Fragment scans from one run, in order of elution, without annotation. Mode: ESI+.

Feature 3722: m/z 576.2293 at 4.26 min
- dominant: 411.1376 / 445.1361
- major: 357.1291 / 463.1286 / 516.2133
- minor: 83.0012 / 301.2975 / 331.8089 / 350.3440 / 360.0005 / 396.1370 / 415.1482 / 456.2376 / 489.4572 / 494.1102 / 514.7520 / 535.0877 / 546.7004

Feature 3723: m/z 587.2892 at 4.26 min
- dominant: 445.1331 / 456.2286 / 527.2107
- major: 151.8763 / 168.1353 / 174.0524 / 210.0553 / 215.0113 / 248.8678 / 290.9831 / 318.0162 / 332.8439 / 358.2135 / 363.4458 / 382.2391 / 392.9018 / 395.0944 / 527.1042

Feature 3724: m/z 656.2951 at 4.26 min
- dominant: 43.9711 / 590.7513 / 591.2604 / 625.2451
- major: 47.8973 / 51.9428 / 91.9751 / 96.9216 / 104.1191 / 108.8495 / 142.9634 / 149.0938 / 176.0662 / 188.0450 / 204.0996 / 207.0192 / 210.0492 / 221.2484

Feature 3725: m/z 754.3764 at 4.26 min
- dominant: 176.0718 / 417.1234 / 491.1687 / 535.1917
- major: 41.0225 / 71.8791 / 74.0785 / 118.0887 / 136.1142 / 140.0728 / 141.0675 / 154.8437 / 156.0299 / 174.0005 / 196.9613 / 213.7931 / 214.9639 / 243.2442

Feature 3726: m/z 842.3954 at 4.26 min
- dominant: 711.2844
- major: 42.9612 / 71.9995 / 155.8053 / 210.0308 / 251.9479 / 295.8096 / 316.0094 / 358.2587 / 369.0697 / 372.9488 / 446.1062 / 482.1346 / 490.2472 / 491.1438 / 501.2773 / 535.1787 / 780.2560

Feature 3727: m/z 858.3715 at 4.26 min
- dominant: 727.2576
- minor: 148.0728 / 173.1488 / 178.7824 / 200.1893 / 206.0498 / 220.9287 / 223.8586 / 229.2505 / 231.8688 / 250.0976 / 256.9447 / 267.9958 / 297.3053 / 298.2244 / 300.2154 / 397.1923 / 711.2806

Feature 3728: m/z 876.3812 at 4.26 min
- dominant: 727.2765 / 745.2715
- major: 685.1975 / 711.2881
- minor: 138.8778 / 144.8583 / 162.8706 / 180.0757 / 292.0173 / 334.2273 / 402.7291 / 410.2519 / 441.8775 / 459.8348 / 465.9820 / 485.4514 / 508.5880 / 511.3173

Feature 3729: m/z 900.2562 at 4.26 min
- dominant: 140.0711 / 505.2055 / 711.2844
- major: 62.0948 / 117.9421 / 152.8495 / 172.9011 / 227.8970 / 232.0614 / 257.1498 / 299.6823 / 316.1169 / 321.9076 / 341.1173 / 343.8377 / 398.9896 / 438.2366 / 460.8872

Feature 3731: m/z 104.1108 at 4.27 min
- dominant: 58.0681 / 60.0836
- major: 44.0522 / 45.0371
- minor: 59.0759 / 104.1119

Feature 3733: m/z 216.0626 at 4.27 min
- dominant: 58.0659
- major: 59.0748 / 98.9773
- minor: 118.0871 / 142.0171 / 172.0668
- trace: 56.9671 / 84.9989 / 86.0986 / 99.0919 / 99.9809 / 103.0150 / 113.0055 / 173.0008

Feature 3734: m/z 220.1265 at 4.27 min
- dominant: 72.0460 / 90.0578 / 98.0274 / 124.0807
- major: 43.0183 / 57.0711 / 67.0562 / 70.0300 / 85.0663 / 95.0504
- minor: 41.0396 / 45.0342 / 59.0500 / 69.0713 / 73.0298 / 103.0792 / 113.0638 / 142.0908

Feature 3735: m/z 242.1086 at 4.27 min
- dominant: 90.0551 / 98.9773
- major: 57.0711 / 70.0300 / 72.0495 / 85.0663 / 98.0246 / 99.9795 / 124.0776 / 184.1054 / 242.1079
- minor: 54.9852 / 59.0489 / 67.0574 / 69.0724 / 73.0298 / 74.0264 / 202.1127

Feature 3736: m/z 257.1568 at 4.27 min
- dominant: 98.9773
- major: 140.0710 / 216.0614
- minor: 86.0986 / 96.0794 / 154.9363 / 172.0723 / 172.9435 / 214.9659 / 242.1013
- trace: 54.9862 / 71.9494 / 84.0041 / 84.9950 / 113.0041 / 156.0368 / 170.0907 / 196.9454

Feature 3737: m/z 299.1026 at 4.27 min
- dominant: 128.0061 / 200.0679 / 258.0722
- major: 210.0531 / 240.0654
- minor: 83.9784 / 98.9787 / 137.9914 / 156.0052 / 170.0522 / 183.9949 / 276.0899
- trace: 55.9807 / 86.0999 / 99.9809 / 140.0744 / 192.0398 / 218.0740

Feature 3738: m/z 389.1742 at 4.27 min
- dominant: 258.0767
- minor: 128.0077 / 200.0640 / 210.0531 / 240.0654 / 276.0946
- trace: 55.9796 / 111.0436 / 156.0035 / 184.0654 / 186.0518 / 217.0106 / 228.0603 / 329.0522

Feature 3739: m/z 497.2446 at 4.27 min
- dominant: 120.0839 / 332.1697
- major: 128.0045 / 185.0984 / 203.1089 / 221.1354 / 249.1338 / 258.0767 / 259.1186 / 277.1230 / 350.1966 / 461.2159 / 479.2411
- minor: 74.0663 / 210.0531 / 231.1224 / 256.9739 / 314.1558

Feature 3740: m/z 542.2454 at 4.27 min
- dominant: 411.1346
- minor: 120.0916 / 185.1079 / 203.0848 / 249.1249 / 253.8788 / 259.1208 / 283.2675 / 326.9727 / 332.1697 / 340.9277 / 350.1808 / 360.1123 / 363.1269 / 381.1351 / 388.3242 / 422.0256 / 429.1607

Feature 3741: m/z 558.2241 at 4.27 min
- dominant: 427.1251
- minor: 558.2184
- trace: 379.0966 / 411.1488 / 445.1211

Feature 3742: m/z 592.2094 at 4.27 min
- dominant: 461.1042
- major: 427.1193
- minor: 443.0983 / 444.1224 / 445.1418 / 454.9295 / 479.1242 / 526.1977 / 532.1462 / 558.2417
- trace: 116.9202 / 122.8299 / 166.0370 / 211.9660 / 280.8883 / 290.1014 / 330.7932 / 335.3972

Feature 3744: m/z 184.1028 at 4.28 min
- dominant: 83.0012
- major: 101.0122 / 111.0066
- minor: 65.0381 / 67.0574 / 85.0676 / 86.0999 / 95.0545 / 101.9550 / 124.0838 / 125.0045
- trace: 41.0098 / 43.0220 / 44.9683 / 46.0614 / 55.9586 / 62.9170 / 74.9482

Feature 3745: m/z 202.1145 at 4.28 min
- dominant: 118.0673 / 119.0758 / 156.0473
- major: 91.0541 / 98.0246 / 98.9759
- minor: 57.0753 / 70.0288 / 72.0436 / 73.0310 / 83.0012 / 93.0456 / 96.0808 / 100.9754 / 102.9708 / 111.0021 / 120.0747 / 139.0152

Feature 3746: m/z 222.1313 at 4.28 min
- dominant: 98.9773 / 104.1091 / 105.1124
- minor: 60.0815
- trace: 61.0856

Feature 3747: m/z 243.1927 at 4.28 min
- dominant: 104.1105
- trace: 60.0836 / 98.9787 / 105.1124

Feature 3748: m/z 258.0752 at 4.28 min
- dominant: 98.9787 / 104.1091 / 128.0061
- minor: 83.9784 / 99.9823 / 137.9914 / 146.0158 / 156.0052 / 157.0197 / 192.0437 / 200.0679 / 210.0572 / 258.0790
- trace: 55.9817 / 56.9639 / 60.0847 / 81.9635 / 113.0055

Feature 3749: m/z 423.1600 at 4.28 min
- dominant: 258.0745
- major: 337.1238
- minor: 98.9773 / 125.0060 / 128.0045 / 140.0760 / 200.0699 / 276.0852 / 363.0465
- trace: 82.9807 / 91.9562 / 146.0124 / 152.0512 / 155.9982 / 175.0364 / 183.9796 / 210.0409 / 221.8947

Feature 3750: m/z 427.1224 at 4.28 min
- dominant: 328.0587 / 379.1075
- major: 60.0782 / 104.1105 / 114.1168 / 174.0969 / 174.9305 / 190.0177 / 204.0352 / 214.9638 / 236.0130 / 238.0078 / 240.0415 / 250.0308 / 258.0812 / 367.1631 / 386.1670 / 427.1280

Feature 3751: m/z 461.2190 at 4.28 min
- dominant: 242.1057 / 313.1303 / 331.1511
- major: 71.9565 / 97.0960 / 104.1105 / 115.0646 / 153.0528 / 330.0651 / 341.0756 / 357.1209 / 360.0430 / 368.0955 / 395.1724 / 399.1466 / 401.0413 / 413.1945 / 443.2107

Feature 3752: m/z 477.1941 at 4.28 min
- dominant: 258.0790 / 477.1881
- major: 459.1809
- minor: 200.0759 / 276.0876 / 329.1211 / 345.0687 / 346.0483 / 347.1289 / 357.0625 / 367.1712 / 385.1735 / 388.1386 / 403.1097 / 411.1631 / 417.1405 / 418.1486 / 429.1752

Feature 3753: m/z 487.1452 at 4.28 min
- dominant: 427.1280
- major: 356.0541 / 379.0993 / 477.1974
- minor: 129.0114 / 195.2038 / 222.0957 / 249.0207 / 256.0488 / 258.0745 / 259.8249 / 276.0852 / 287.9464 / 308.0086 / 315.1879 / 325.0518 / 397.1052 / 459.1929

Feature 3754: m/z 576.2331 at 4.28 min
- dominant: 445.1359
- major: 411.1431 / 427.1251 / 487.2084 / 516.1077
- minor: 119.8715 / 140.0577 / 162.0948 / 174.9546 / 176.0755 / 179.0474 / 181.9039 / 231.9629 / 234.9993 / 257.7856 / 259.1593 / 279.0682 / 344.8024

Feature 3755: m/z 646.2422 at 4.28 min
- dominant: 515.1376
- minor: 83.9372 / 101.8969 / 177.9771 / 202.2186 / 286.8671 / 372.2622 / 375.8201 / 384.9060 / 385.0797 / 411.1374 / 412.0412 / 418.9738 / 423.2680 / 428.1365 / 445.1181 / 497.1260 / 586.1862

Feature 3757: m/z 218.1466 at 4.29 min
- dominant: 85.0313
- minor: 57.0340 / 60.0815 / 98.9759 / 145.0800
- trace: 144.1066

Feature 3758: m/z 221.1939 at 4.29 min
- dominant: 104.1105
- trace: 60.0815

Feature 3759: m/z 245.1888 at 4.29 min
- dominant: 104.1091
- minor: 60.0815
- trace: 67.9824 / 102.9694

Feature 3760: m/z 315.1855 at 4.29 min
- dominant: 104.1105
- minor: 98.9759 / 256.9807

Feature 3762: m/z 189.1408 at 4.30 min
- dominant: 70.0688
- minor: 43.0322 / 56.9661 / 60.0586 / 91.0542 / 98.0622 / 106.9706 / 118.0673 / 119.0727 / 130.0960 / 144.0813
- trace: 62.9828 / 81.0146 / 84.0815 / 85.0663 / 112.0887 / 143.0793 / 147.0400

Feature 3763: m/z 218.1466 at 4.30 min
- dominant: 85.0313
- minor: 60.0826
- trace: 57.0340 / 144.1032

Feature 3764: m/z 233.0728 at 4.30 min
- dominant: 85.0326
- major: 98.9787
- minor: 56.9650 / 101.9721 / 144.1049
- trace: 44.0513 / 54.9873 / 60.0793 / 65.9423 / 83.0499 / 84.0467 / 86.0321 / 100.9571 / 110.0286 / 111.0155 / 115.9164 / 127.0302 / 145.0715

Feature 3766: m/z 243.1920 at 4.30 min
- dominant: 104.1105
- minor: 60.0826
- trace: 98.9787

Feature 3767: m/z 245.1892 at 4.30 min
- dominant: 104.1091
- trace: 60.0826 / 67.9835

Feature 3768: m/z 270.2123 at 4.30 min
- dominant: 104.1091
- minor: 60.0804

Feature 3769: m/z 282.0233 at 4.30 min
- dominant: 98.9787 / 104.1120
- major: 138.0311 / 240.9984
- minor: 54.9883 / 112.0113 / 156.0000 / 194.0217 / 252.0483 / 270.0681
- trace: 66.0793 / 67.9789 / 86.0986 / 120.0870 / 138.9556 / 140.0112 / 159.0178 / 170.0578

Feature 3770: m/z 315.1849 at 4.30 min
- dominant: 104.1105
- minor: 98.9773
- trace: 60.0837 / 112.0158 / 134.9999 / 172.0890 / 200.9795 / 214.9639 / 250.9384 / 256.9807

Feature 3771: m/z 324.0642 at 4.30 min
- dominant: 104.1077 / 204.0353 / 241.9987
- major: 98.9829 / 132.1139 / 136.9402 / 147.0161 / 176.0438 / 192.9622 / 222.0351 / 225.0145 / 260.0085 / 264.0693
- minor: 56.9639 / 67.9812 / 86.0986 / 114.9908 / 144.9717

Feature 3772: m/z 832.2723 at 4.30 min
- dominant: 832.2696
- major: 159.0196 / 174.1804 / 176.0438 / 204.0373 / 208.2220 / 214.9639 / 217.0231 / 221.0854 / 241.9965 / 243.0996 / 281.0627 / 344.0958 / 355.1029 / 357.9954 / 363.1913 / 577.1469 / 772.2252

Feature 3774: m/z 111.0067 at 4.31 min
- dominant: 40.0685 / 41.0594 / 42.9170 / 43.0294 / 45.9385 / 47.8983 / 49.0302 / 49.8961 / 50.9439 / 53.0138 / 54.0378 / 59.9366 / 61.9730 / 66.0062 / 71.0948 / 77.0395 / 79.0045 / 82.0564

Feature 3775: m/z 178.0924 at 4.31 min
- dominant: 178.0914
- major: 132.0847
- minor: 119.0926 / 134.1000 / 160.0792
- trace: 45.0125 / 57.0424 / 57.9610 / 59.0003 / 67.0435 / 76.9655 / 83.9230 / 94.0583 / 106.0640 / 114.0372 / 117.0479 / 118.0901 / 150.0631

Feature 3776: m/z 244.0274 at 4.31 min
- dominant: 104.1090 / 105.1109
- minor: 82.9986 / 101.0135 / 111.0095 / 112.9249
- trace: 60.0814 / 98.9814 / 112.0484 / 124.0259 / 140.9206 / 143.0607

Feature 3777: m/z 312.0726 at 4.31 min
- dominant: 170.0577
- major: 188.0661 / 198.9820
- minor: 56.9671 / 72.9638 / 86.0999 / 98.9814 / 101.0107 / 104.1090 / 111.0154 / 124.0462 / 140.0444 / 142.0590 / 152.0391 / 182.9897 / 198.0039 / 216.9981 / 230.0788

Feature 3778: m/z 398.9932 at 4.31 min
- dominant: 256.9783 / 286.0392
- major: 170.0558 / 198.9800 / 209.9798 / 252.0325 / 253.9728 / 268.0233 / 295.9786 / 304.0430 / 312.0717 / 313.9987 / 342.0521 / 357.1075 / 358.0722
- minor: 98.9758 / 129.0593 / 154.9380

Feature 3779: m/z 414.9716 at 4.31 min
- dominant: 256.9761
- major: 399.1297
- minor: 182.0403 / 243.0622 / 270.0518 / 274.9817 / 286.0464 / 314.0735 / 329.1388 / 357.1182 / 374.1518
- trace: 70.0664 / 102.0217 / 104.1090 / 132.0782 / 179.9134 / 198.9860 / 245.0205

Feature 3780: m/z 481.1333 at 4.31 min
- dominant: 399.1269 / 481.1349
- major: 256.9783
- minor: 230.0809 / 252.0682 / 314.0660 / 323.1416 / 328.0434 / 339.0100 / 380.0192 / 398.9865 / 417.1518 / 451.6530 / 478.3615
- trace: 168.9617 / 180.8572 / 184.9492 / 234.8355

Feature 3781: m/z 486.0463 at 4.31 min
- dominant: 328.0561
- major: 256.9738 / 346.0718 / 481.1411 / 486.0426
- minor: 202.0167 / 214.9679 / 252.0548 / 274.9817 / 312.9288 / 341.1352 / 349.0691 / 355.0867 / 360.1469 / 384.1397 / 384.9693 / 399.1297 / 464.1753

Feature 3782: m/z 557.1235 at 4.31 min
- dominant: 557.1264
- major: 399.1241
- minor: 89.0642 / 169.9642 / 179.8267 / 200.0699 / 206.8795 / 218.8882 / 224.7951 / 228.0051 / 232.9442 / 240.1503 / 328.0587 / 338.9790 / 411.9641 / 425.0769 / 456.0391 / 486.0643

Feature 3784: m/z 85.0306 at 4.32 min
- dominant: 42.0340
- major: 40.0285 / 40.9676 / 43.0404 / 44.0569 / 44.9984 / 49.9318 / 55.0123 / 57.8926 / 64.9599 / 67.0171 / 78.0468 / 80.8894

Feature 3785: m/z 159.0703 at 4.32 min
- dominant: 98.9772
- major: 54.9862
- minor: 71.9541 / 115.0615 / 117.0600 / 130.0670 / 132.0847 / 142.0774
- trace: 56.9639

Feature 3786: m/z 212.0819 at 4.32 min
- dominant: 212.0805
- major: 167.0817
- minor: 126.0405 / 166.0750 / 170.0320 / 197.0578
- trace: 58.9970 / 65.0404 / 82.0653 / 85.0144 / 93.0618 / 98.9786 / 114.0012 / 125.0343 / 138.0392 / 139.0483 / 168.0878 / 171.0414

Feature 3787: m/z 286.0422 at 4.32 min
- dominant: 212.0764
- major: 56.9650 / 67.9823 / 147.0143 / 154.9415 / 160.0490 / 166.0714 / 167.0799 / 172.9509 / 176.0418 / 184.9435 / 186.0249 / 204.0352
- minor: 86.0959 / 98.9800 / 140.9222 / 145.0054 / 152.0599

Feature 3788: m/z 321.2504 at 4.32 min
- dominant: 104.1105

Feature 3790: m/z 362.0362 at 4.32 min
- dominant: 170.0522 / 214.9617 / 256.9738 / 270.9787 / 302.1541
- major: 56.9650 / 83.9938 / 86.1012 / 98.9772 / 171.0580 / 172.9527 / 223.8353 / 230.0703 / 231.0903 / 241.9963 / 260.9700 / 269.9756 / 274.9957

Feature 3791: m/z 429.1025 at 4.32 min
- dominant: 328.0485
- major: 218.1424
- minor: 85.0313 / 196.9552 / 204.0372 / 214.9596 / 253.9773 / 281.0578 / 286.0392 / 299.0693 / 325.0594 / 329.1133 / 330.0599 / 343.0509 / 346.0613 / 367.0661 / 369.1180 / 385.0658

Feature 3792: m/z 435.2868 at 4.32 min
- dominant: 218.1465
- minor: 60.0825 / 85.0313 / 159.0726

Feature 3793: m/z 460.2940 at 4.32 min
- dominant: 218.1445
- major: 159.0673 / 248.1387 / 400.1355
- minor: 72.0853 / 85.0313 / 86.0972 / 132.0960 / 144.1082 / 147.0791 / 176.0717 / 185.1748 / 242.9921 / 314.2229 / 343.2045 / 399.1409 / 401.1256 / 419.1347

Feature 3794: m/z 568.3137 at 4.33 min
- dominant: 568.3145
- major: 410.0665 / 486.0457
- minor: 116.8639 / 271.1476 / 350.6805 / 359.0276 / 400.1299 / 467.0744 / 469.2577 / 508.1978 / 524.1170 / 527.1555
- trace: 152.8720 / 153.1449 / 156.1404 / 174.2266 / 208.0435

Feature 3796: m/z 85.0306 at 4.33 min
- dominant: 42.0349
- major: 41.0395 / 43.0211 / 43.9748 / 44.9814 / 50.9569 / 56.9183 / 57.0339 / 62.0483 / 63.9388 / 71.0107 / 72.9422 / 74.9239 / 75.9725 / 76.8853 / 83.0216

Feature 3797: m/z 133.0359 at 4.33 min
- dominant: 41.0386 / 44.0503 / 87.1029
- major: 42.0431 / 43.0552 / 45.0531 / 58.0606 / 61.0120 / 70.0770 / 86.0972
- minor: 40.0276 / 46.9980 / 56.0480 / 57.0583 / 58.9970 / 69.0724 / 70.9976 / 72.0018

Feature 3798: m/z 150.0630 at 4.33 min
- dominant: 56.0511 / 61.0120
- minor: 74.0252 / 87.0282
- trace: 44.9805 / 104.0531

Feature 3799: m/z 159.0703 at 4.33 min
- dominant: 98.9786
- major: 54.9841 / 56.0501 / 61.0109
- minor: 44.9795 / 56.9671 / 71.9553 / 74.0276 / 85.0299 / 87.0256 / 102.0558 / 115.0570 / 117.0600 / 130.0686 / 132.0847
- trace: 58.9301 / 76.9285 / 89.0483

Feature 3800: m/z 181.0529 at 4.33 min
- dominant: 98.9786
- minor: 54.9872
- trace: 71.9529

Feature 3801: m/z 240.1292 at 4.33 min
- dominant: 98.9786
- minor: 54.9872 / 71.9565
- trace: 56.9660

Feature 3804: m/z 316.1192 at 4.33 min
- dominant: 98.9758 / 183.0029
- major: 104.1104 / 105.1123
- minor: 70.0699 / 100.1158 / 112.9921 / 257.0504
- trace: 54.9893 / 86.0972 / 102.9721 / 187.0460 / 197.0183 / 201.0152 / 215.0379 / 242.0772

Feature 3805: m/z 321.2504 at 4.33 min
- dominant: 104.1104
- trace: 60.0825

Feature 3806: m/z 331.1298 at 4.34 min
- dominant: 104.1090
- minor: 98.9786 / 156.0016 / 170.0540 / 230.0787
- trace: 112.0082

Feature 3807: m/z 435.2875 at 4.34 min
- dominant: 218.1486
- minor: 85.0299 / 159.0708
- trace: 60.0825

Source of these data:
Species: Homo sapiens
Instrument: ABI Sciex 6600 TripleTOF
Study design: Untargeted metabolomics of MCF-7 breast cancer cells comparing control cells with YEATS4 knockdown cells. The study tests how this histone crotonylation reader affects fatty acid metabolism. Pooled QC samples were also run.
Genotype: YEATS4 knockdown
Material: breast cancer cells
Strain: MCF-7
This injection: sample source: MCF-7 cell; chromatography: Reversed phase; ACQUITY UPLC BEH Amide (100 x 2.1mm,1.7um)
Data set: Untargeted metabolomic profile in control and YEATS4 knockdown MCF-7 cells
Accession: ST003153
